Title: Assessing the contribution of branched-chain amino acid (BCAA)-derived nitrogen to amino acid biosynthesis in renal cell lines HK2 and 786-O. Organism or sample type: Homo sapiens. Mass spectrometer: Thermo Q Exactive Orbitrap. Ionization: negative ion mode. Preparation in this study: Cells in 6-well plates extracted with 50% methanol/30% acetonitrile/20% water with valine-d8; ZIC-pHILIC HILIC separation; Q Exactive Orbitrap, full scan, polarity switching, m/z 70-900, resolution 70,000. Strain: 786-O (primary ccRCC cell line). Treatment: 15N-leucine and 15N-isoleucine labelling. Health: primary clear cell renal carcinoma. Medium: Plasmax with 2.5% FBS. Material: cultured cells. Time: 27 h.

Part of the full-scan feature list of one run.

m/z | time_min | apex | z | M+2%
353.199 | 1.42 | 1.2e5 | - | -
509.287 | 1.42 | 1.2e5 | - | -
269.211 | 1.42 | 8.7e4 | - | -
437.244 | 1.42 | 8.1e4 | - | -
373.164 | 1.42 | 7.6e4 | - | -
251.147 | 1.42 | 7.0e4 | - | -
427.260 | 1.42 | 6.3e4 | - | -
358.241 | 1.42 | 5.9e4 | - | -
224.027 | 1.42 | 5.3e4 | - | -
549.414 | 1.42 | 5.1e4 | - | -
281.248 | 1.44 | 6.9e5 | 1 | -
313.078 | 1.44 | 6.1e5 | 1 | 13
671.415 | 1.44 | 6.0e5 | 1 | -
716.522 | 1.44 | 6.0e5 | 1 | 12
687.410 | 1.44 | 4.3e5 | 1 | 13
714.507 | 1.44 | 3.7e5 | 1 | -
269.248 | 1.44 | 2.7e5 | 1 | -
457.207 | 1.44 | 1.6e5 | - | -
297.242 | 1.44 | 1.6e5 | - | -
299.258 | 1.44 | 1.5e5 | - | -
328.230 | 1.44 | 1.4e5 | - | -
669.399 | 1.44 | 1.4e5 | 1 | -
257.175 | 1.44 | 1.4e5 | - | -
271.227 | 1.44 | 1.3e5 | - | -
685.394 | 1.44 | 1.3e5 | - | -
248.079 | 1.44 | 1.2e5 | - | -
449.134 | 1.44 | 1.1e5 | - | -
285.206 | 1.44 | 8.4e4 | - | -
703.404 | 1.44 | 8.4e4 | - | -
345.227 | 1.44 | 8.2e4 | - | -
447.063 | 1.44 | 7.9e4 | - | -
495.259 | 1.44 | 7.9e4 | - | -
728.557 | 1.44 | 7.6e4 | - | -
628.323 | 1.44 | 7.4e4 | - | -
327.232 | 1.44 | 7.4e4 | - | -
672.466 | 1.44 | 7.2e4 | - | -
301.201 | 1.44 | 7.0e4 | - | -
535.519 | 1.44 | 6.5e4 | - | -
291.199 | 1.44 | 5.8e4 | - | -
303.232 | 1.44 | 5.8e4 | - | -
356.262 | 1.44 | 5.7e4 | - | -
166.044 | 1.44 | 5.7e4 | - | -
354.246 | 1.44 | 5.6e4 | - | -
312.075 | 1.44 | 5.4e4 | - | -
672.496 | 1.44 | 5.4e4 | - | -
736.491 | 1.44 | 5.3e4 | - | -
225.795 | 1.44 | 5.2e4 | - | -
530.249 | 1.44 | 5.2e4 | - | -
744.492 | 1.44 | 5.0e4 | - | -
447.090 | 1.44 | 4.9e4 | - | -
251.095 | 1.46 | 8.5e5 | 1 | -
227.201 | 1.46 | 7.8e5 | 1 | -
209.085 | 1.46 | 7.8e5 | 1 | -
277.144 | 1.46 | 5.2e5 | 1 | -
277.180 | 1.46 | 4.3e5 | 1 | -
132.867 | 1.46 | 4.1e5 | - | -
599.357 | 1.46 | 4.1e5 | 1 | -
673.479 | 1.46 | 3.5e5 | 1 | -
307.154 | 1.46 | 2.3e5 | - | -
653.405 | 1.46 | 2.1e5 | 1 | -
726.543 | 1.46 | 1.9e5 | - | -
141.923 | 1.46 | 1.7e5 | - | -
291.078 | 1.46 | 1.7e5 | - | -
239.129 | 1.46 | 1.3e5 | - | -
688.490 | 1.46 | 1.3e5 | - | -
116.934 | 1.46 | 1.3e5 | - | -
136.863 | 1.46 | 1.2e5 | - | -
284.222 | 1.46 | 1.1e5 | - | -
379.154 | 1.46 | 1.1e5 | - | -
285.133 | 1.46 | 1.0e5 | - | -
698.511 | 1.46 | 1.0e5 | - | -
253.216 | 1.46 | 9.6e4 | - | -
223.797 | 1.46 | 8.7e4 | - | -
329.233 | 1.46 | 8.3e4 | - | -
305.188 | 1.46 | 8.2e4 | - | -
727.441 | 1.46 | 8.0e4 | - | -
287.105 | 1.46 | 7.6e4 | - | -
337.053 | 1.46 | 7.2e4 | - | -
357.183 | 1.46 | 6.9e4 | - | -
635.478 | 1.46 | 6.6e4 | - | -
546.244 | 1.46 | 6.4e4 | - | -
467.227 | 1.46 | 6.2e4 | - | -
490.254 | 1.46 | 6.0e4 | - | -
589.337 | 1.46 | 6.0e4 | - | -
315.253 | 1.46 | 5.8e4 | - | -
536.504 | 1.46 | 5.7e4 | - | -
559.345 | 1.46 | 5.7e4 | - | -
702.507 | 1.46 | 5.0e4 | - | -
199.170 | 1.48 | 5.3e5 | 1 | -
700.527 | 1.48 | 3.4e5 | 1 | -
365.138 | 1.48 | 2.6e5 | 1 | -
699.494 | 1.48 | 2.5e5 | 1 | -
349.144 | 1.48 | 2.3e5 | 1 | -
241.217 | 1.48 | 1.9e5 | 1 | -
402.133 | 1.48 | 1.9e5 | 1 | -
645.448 | 1.48 | 1.8e5 | 1 | -
295.154 | 1.48 | 1.6e5 | - | -
244.137 | 1.48 | 1.2e5 | - | -
728.522 | 1.48 | 1.2e5 | 1 | -
577.355 | 1.48 | 1.2e5 | - | -
311.149 | 1.48 | 9.2e4 | - | -
255.123 | 1.48 | 9.2e4 | - | -
730.537 | 1.48 | 8.2e4 | - | -
363.159 | 1.48 | 8.2e4 | - | -
295.133 | 1.48 | 8.1e4 | - | -
257.139 | 1.48 | 8.1e4 | - | -
291.100 | 1.48 | 7.9e4 | - | -
283.146 | 1.48 | 7.8e4 | - | -
697.479 | 1.48 | 7.1e4 | - | -
231.174 | 1.48 | 7.0e4 | - | -
195.138 | 1.48 | 7.0e4 | - | -
195.069 | 1.48 | 6.6e4 | - | -
263.141 | 1.48 | 6.4e4 | - | -
267.159 | 1.48 | 5.6e4 | - | -
271.118 | 1.48 | 5.3e4 | - | -
298.071 | 1.48 | 5.2e4 | - | -
134.864 | 1.50 | 2.3e5 | - | -
378.166 | 1.50 | 2.3e5 | - | -
423.238 | 1.50 | 2.1e5 | - | -
671.463 | 1.50 | 1.6e5 | - | -
279.159 | 1.50 | 1.4e5 | - | -
236.105 | 1.50 | 1.4e5 | - | -
327.180 | 1.50 | 1.3e5 | - | -
524.298 | 1.50 | 1.1e5 | - | -
373.044 | 1.50 | 1.1e5 | - | -
420.145 | 1.50 | 1.1e5 | - | -
467.264 | 1.50 | 1.0e5 | - | -
305.175 | 1.50 | 9.9e4 | - | -
374.138 | 1.50 | 9.6e4 | - | -
323.149 | 1.50 | 9.2e4 | - | -
410.156 | 1.50 | 8.3e4 | - | -
245.139 | 1.50 | 6.4e4 | - | -
375.217 | 1.50 | 5.6e4 | - | -
552.272 | 1.53 | 8.1e5 | 1 | -
253.144 | 1.53 | 7.5e5 | 1 | -
554.287 | 1.53 | 4.5e5 | 1 | -
223.027 | 1.53 | 3.1e5 | - | -
325.165 | 1.53 | 2.7e5 | - | -
127.897 | 1.53 | 2.5e5 | - | -
209.154 | 1.53 | 2.0e5 | - | -
421.240 | 1.53 | 1.8e5 | - | -
357.148 | 1.53 | 1.6e5 | 1 | -
556.303 | 1.53 | 1.6e5 | - | -
372.159 | 1.53 | 1.6e5 | - | -
526.257 | 1.53 | 1.5e5 | 1 | -
291.159 | 1.53 | 1.5e5 | - | -
362.172 | 1.53 | 1.3e5 | - | -
241.056 | 1.53 | 1.1e5 | - | -
616.470 | 1.53 | 1.1e5 | 1 | -
415.232 | 1.53 | 9.1e4 | - | -
558.319 | 1.53 | 7.3e4 | - | -
420.243 | 1.53 | 7.1e4 | - | -
324.290 | 1.53 | 6.8e4 | - | -
381.191 | 1.53 | 4.9e4 | - | -
394.161 | 1.53 | 4.8e4 | - | -
265.180 | 1.53 | 4.7e4 | - | -
528.272 | 1.55 | 8.5e5 | 1 | -
425.217 | 1.55 | 4.1e5 | 1 | -
506.287 | 1.55 | 3.7e5 | 1 | -
409.222 | 1.55 | 3.7e5 | 1 | -
443.227 | 1.55 | 3.6e5 | 1 | -
735.528 | 1.55 | 2.3e5 | 1 | 27
429.079 | 1.55 | 2.1e5 | 1 | -
530.289 | 1.55 | 1.6e5 | - | -
262.144 | 1.55 | 1.5e5 | - | -
247.169 | 1.55 | 1.5e5 | - | -
528.307 | 1.55 | 1.4e5 | - | -
240.058 | 1.55 | 1.3e5 | - | -
417.225 | 1.55 | 1.3e5 | - | -
207.138 | 1.55 | 1.3e5 | - | -
599.320 | 1.55 | 1.0e5 | - | -
207.087 | 1.55 | 1.0e5 | - | -
299.026 | 1.55 | 9.5e4 | - | -
530.323 | 1.55 | 9.2e4 | - | -
597.303 | 1.55 | 8.8e4 | - | -
98.813 | 1.55 | 8.7e4 | - | -
492.344 | 1.55 | 6.9e4 | - | -
610.334 | 1.55 | 6.5e4 | - | -
273.134 | 1.55 | 6.2e4 | - | -
397.223 | 1.55 | 6.2e4 | - | -
275.165 | 1.55 | 6.0e4 | - | -
499.217 | 1.55 | 5.8e4 | - | -
381.229 | 1.55 | 4.9e4 | - | -
249.031 | 1.57 | 5.7e5 | 1 | -
524.277 | 1.57 | 5.5e5 | 1 | -
221.154 | 1.57 | 4.3e5 | 1 | -
526.292 | 1.57 | 3.7e5 | 1 | -
223.133 | 1.57 | 2.0e5 | - | -
211.133 | 1.57 | 2.0e5 | - | -
633.374 | 1.57 | 1.8e5 | - | -
359.164 | 1.57 | 1.2e5 | - | -
459.223 | 1.57 | 1.2e5 | - | -
429.212 | 1.57 | 9.1e4 | - | -
413.217 | 1.57 | 8.4e4 | - | -
463.209 | 1.57 | 7.1e4 | - | -
225.149 | 1.57 | 5.9e4 | - | -
441.212 | 1.57 | 5.9e4 | - | -
219.139 | 1.57 | 4.6e4 | - | -
500.277 | 1.59 | 7.2e5 | 1 | -
478.292 | 1.59 | 4.9e5 | 1 | -
464.313 | 1.59 | 3.2e5 | 1 | -
447.214 | 1.59 | 2.5e5 | 1 | 32
235.133 | 1.59 | 2.3e5 | - | -
462.297 | 1.59 | 1.3e5 | - | -
498.261 | 1.59 | 1.1e5 | - | -
502.293 | 1.59 | 1.1e5 | - | -
373.141 | 1.59 | 1.1e5 | - | -
219.164 | 1.59 | 1.0e5 | - | -
247.081 | 1.59 | 7.5e4 | - | -
151.076 | 1.59 | 6.4e4 | - | -
328.154 | 1.59 | 5.4e4 | - | -
488.213 | 1.59 | 4.8e4 | - | -
169.123 | 1.59 | 4.6e4 | - | -
125.900 | 1.61 | 4.8e5 | - | -
480.308 | 1.61 | 2.6e5 | 1 | -
490.228 | 1.61 | 2.3e5 | 1 | -
584.356 | 1.61 | 2.0e5 | 1 | -
239.092 | 1.61 | 1.6e5 | - | -
568.360 | 1.61 | 1.1e5 | - | -
235.121 | 1.61 | 9.2e4 | - | -
149.009 | 1.61 | 8.5e4 | - | -
219.186 | 1.61 | 8.0e4 | - | -
263.164 | 1.61 | 6.3e4 | - | -
233.081 | 1.61 | 6.3e4 | - | -
435.250 | 1.61 | 5.1e4 | - | -
604.324 | 1.61 | 4.9e4 | - | -
582.340 | 1.63 | 3.2e5 | 1 | -
329.160 | 1.63 | 3.0e5 | - | -
436.282 | 1.63 | 2.8e5 | 1 | -
242.175 | 1.63 | 2.5e5 | - | -
475.169 | 1.63 | 1.7e5 | 1 | 83
494.324 | 1.63 | 1.4e5 | - | -
540.329 | 1.63 | 1.3e5 | 1 | -
307.165 | 1.63 | 1.2e5 | - | -
452.277 | 1.63 | 1.2e5 | - | -
166.040 | 1.63 | 1.2e5 | - | -
193.086 | 1.63 | 8.8e4 | - | -
634.377 | 1.63 | 7.5e4 | - | -
369.191 | 1.63 | 7.2e4 | - | -
153.091 | 1.63 | 6.7e4 | - | -
565.347 | 1.63 | 6.0e4 | - | -
223.097 | 1.63 | 5.8e4 | - | -
167.107 | 1.63 | 5.1e4 | - | -
496.340 | 1.63 | 5.0e4 | - | -
275.113 | 1.63 | 4.8e4 | - | -
248.972 | 1.65 | 6.3e5 | - | -
556.324 | 1.65 | 3.5e5 | 1 | -
402.176 | 1.65 | 2.8e5 | 1 | -
375.157 | 1.65 | 1.5e5 | - | -
526.314 | 1.65 | 1.1e5 | - | -
506.222 | 1.65 | 7.5e4 | - | -
197.081 | 1.65 | 7.4e4 | - | -
209.012 | 1.65 | 6.8e4 | - | -
195.102 | 1.65 | 6.3e4 | - | -
199.097 | 1.65 | 5.5e4 | - | -
111.008 | 1.65 | 5.3e4 | - | -
718.416 | 1.65 | 5.2e4 | - | -
130.095 | 1.65 | 4.8e4 | - | -
188.074 | 1.67 | 3.3e5 | - | -
353.160 | 1.67 | 2.2e5 | - | -
245.096 | 1.67 | 1.4e5 | - | -
355.175 | 1.67 | 9.1e4 | - | -
221.800 | 1.67 | 7.1e4 | - | -
451.150 | 1.67 | 7.0e4 | - | -
554.309 | 1.67 | 5.8e4 | - | -
337.905 | 1.67 | 5.7e4 | - | -
387.165 | 1.70 | 5.8e5 | - | -
403.160 | 1.70 | 2.3e5 | - | -
171.102 | 1.70 | 2.2e5 | - | -
297.170 | 1.70 | 1.7e5 | - | -
238.108 | 1.70 | 1.4e5 | - | -
155.071 | 1.70 | 1.0e5 | - | -
341.160 | 1.70 | 9.6e4 | - | -
397.197 | 1.70 | 6.7e4 | - | -
167.071 | 1.70 | 4.9e4 | - | -
227.092 | 1.72 | 1.7e5 | - | -
385.149 | 1.72 | 1.3e5 | - | -
316.139 | 1.72 | 6.8e4 | - | -
241.107 | 1.72 | 6.7e4 | - | -
217.064 | 1.74 | 8.1e5 | - | -
595.327 | 1.74 | 4.0e5 | 1 | -
103.040 | 1.74 | 3.4e5 | - | -
523.269 | 1.74 | 3.2e5 | - | -
227.128 | 1.74 | 2.8e5 | - | -
345.155 | 1.74 | 2.1e5 | - | -
156.066 | 1.74 | 1.7e5 | - | -
241.143 | 1.74 | 1.5e5 | - | -
154.063 | 1.74 | 1.5e5 | - | -
211.097 | 1.74 | 1.4e5 | - | -
215.092 | 1.74 | 1.4e5 | - | -
310.129 | 1.74 | 1.2e5 | - | -
243.087 | 1.74 | 1.0e5 | - | -
199.060 | 1.74 | 1.0e5 | - | -
233.102 | 1.74 | 1.0e5 | - | -
257.102 | 1.74 | 9.1e4 | - | -
226.108 | 1.74 | 8.6e4 | - | -
113.060 | 1.74 | 7.3e4 | - | -
131.071 | 1.74 | 4.7e4 | - | -
205.063 | 1.76 | 8.5e5 | 1 | -
160.043 | 1.76 | 8.5e5 | - | -
389.153 | 1.76 | 8.4e5 | - | -
153.071 | 1.76 | 4.3e5 | - | -
138.086 | 1.76 | 3.3e5 | - | -
188.092 | 1.76 | 2.4e5 | - | -
267.064 | 1.76 | 2.3e5 | - | -
170.082 | 1.76 | 2.2e5 | - | -
140.071 | 1.76 | 2.1e5 | - | -
136.070 | 1.76 | 2.1e5 | - | -
181.070 | 1.76 | 1.8e5 | - | -
203.049 | 1.76 | 1.6e5 | - | -
157.050 | 1.76 | 1.4e5 | - | -
201.076 | 1.76 | 1.3e5 | - | -
223.074 | 1.76 | 1.3e5 | - | -
242.102 | 1.76 | 1.3e5 | - | -
611.321 | 1.76 | 1.1e5 | - | -
187.097 | 1.76 | 1.1e5 | - | -
272.014 | 1.76 | 1.0e5 | - | -
269.102 | 1.76 | 5.3e4 | - | -
207.012 | 1.76 | 5.2e4 | - | -
240.123 | 1.76 | 5.2e4 | - | -
121.029 | 1.78 | 8.2e5 | - | -
176.038 | 1.78 | 5.2e5 | - | -
268.059 | 1.78 | 4.8e5 | - | -
283.006 | 1.78 | 2.2e5 | - | -
245.056 | 1.78 | 1.8e5 | - | -
94.993 | 1.78 | 1.6e5 | - | -
311.028 | 1.78 | 1.5e5 | - | -
135.970 | 1.78 | 1.5e5 | - | -
184.061 | 1.78 | 1.3e5 | - | -
246.077 | 1.78 | 1.1e5 | - | -
435.023 | 1.78 | 1.1e5 | - | -
280.980 | 1.78 | 9.0e4 | - | -
183.107 | 1.80 | 7.3e5 | 1 | -
244.118 | 1.80 | 2.4e5 | - | -
189.076 | 1.80 | 2.3e5 | - | -
159.065 | 1.80 | 1.4e5 | - | -
187.060 | 1.80 | 1.1e5 | - | -
139.089 | 1.80 | 8.4e4 | - | -
279.069 | 1.80 | 7.4e4 | - | -
356.040 | 1.80 | 6.7e4 | - | -
306.076 | 1.80 | 5.8e4 | - | -
107.934 | 1.82 | 3.7e5 | - | -
178.815 | 1.82 | 3.0e5 | - | -
143.915 | 1.82 | 2.0e5 | - | -
147.029 | 1.82 | 1.8e5 | - | -
355.063 | 1.82 | 1.2e5 | - | -
146.027 | 1.82 | 1.0e5 | - | -
219.101 | 1.82 | 8.8e4 | - | -
318.028 | 1.82 | 8.4e4 | - | -
255.087 | 1.82 | 8.4e4 | - | -
692.391 | 1.82 | 7.4e4 | 1 | -
220.766 | 1.82 | 4.7e4 | - | -
437.213 | 1.84 | 8.1e5 | 1 | -
105.936 | 1.84 | 7.5e5 | - | -
183.055 | 1.84 | 2.6e5 | - | -
156.942 | 1.84 | 2.3e5 | - | -
298.028 | 1.84 | 2.2e5 | - | -
146.082 | 1.84 | 2.1e5 | - | -
76.970 | 1.84 | 2.0e5 | - | -
300.026 | 1.84 | 1.9e5 | - | -
176.817 | 1.84 | 1.8e5 | - | -
128.035 | 1.84 | 1.6e5 | - | -
140.919 | 1.84 | 1.6e5 | - | -
303.080 | 1.84 | 9.8e4 | - | -
134.961 | 1.84 | 7.8e4 | - | -
224.762 | 1.84 | 7.4e4 | - | -
96.984 | 1.84 | 6.5e4 | - | -
116.959 | 1.84 | 6.3e4 | - | -
249.781 | 1.84 | 5.4e4 | - | -
138.019 | 1.87 | 6.7e5 | - | -
169.098 | 1.87 | 4.8e5 | 1 | -
165.019 | 1.87 | 4.0e5 | - | -
102.056 | 1.87 | 3.4e5 | - | -
392.068 | 1.87 | 2.6e5 | 1 | -
88.040 | 1.87 | 1.8e5 | - | -
322.076 | 1.87 | 1.7e5 | - | -
240.084 | 1.87 | 1.4e5 | - | -
180.812 | 1.87 | 1.2e5 | - | -
254.079 | 1.87 | 8.6e4 | - | -
207.829 | 1.87 | 7.3e4 | - | -
394.850 | 1.87 | 6.7e4 | - | -
124.001 | 1.87 | 5.3e4 | - | -
253.216 | 1.87 | 5.0e4 | - | -
170.996 | 1.89 | 7.0e5 | - | -
125.900 | 1.89 | 3.5e5 | - | -
164.035 | 1.89 | 3.3e5 | - | -
205.831 | 1.89 | 1.7e5 | - | -
161.045 | 1.89 | 9.3e4 | - | -
137.035 | 1.89 | 7.2e4 | - | -
145.050 | 1.89 | 6.2e4 | - | -
114.901 | 1.89 | 5.0e4 | - | -
142.050 | 1.89 | 5.0e4 | - | -
154.947 | 1.91 | 6.6e5 | - | -
232.924 | 1.91 | 4.7e5 | - | -
80.916 | 1.91 | 2.2e5 | - | -
78.919 | 1.91 | 1.8e5 | - | -
222.914 | 1.91 | 1.2e5 | - | -
117.928 | 1.91 | 1.1e5 | - | -
243.080 | 1.91 | 6.4e4 | - | -
160.849 | 1.91 | 6.0e4 | - | -
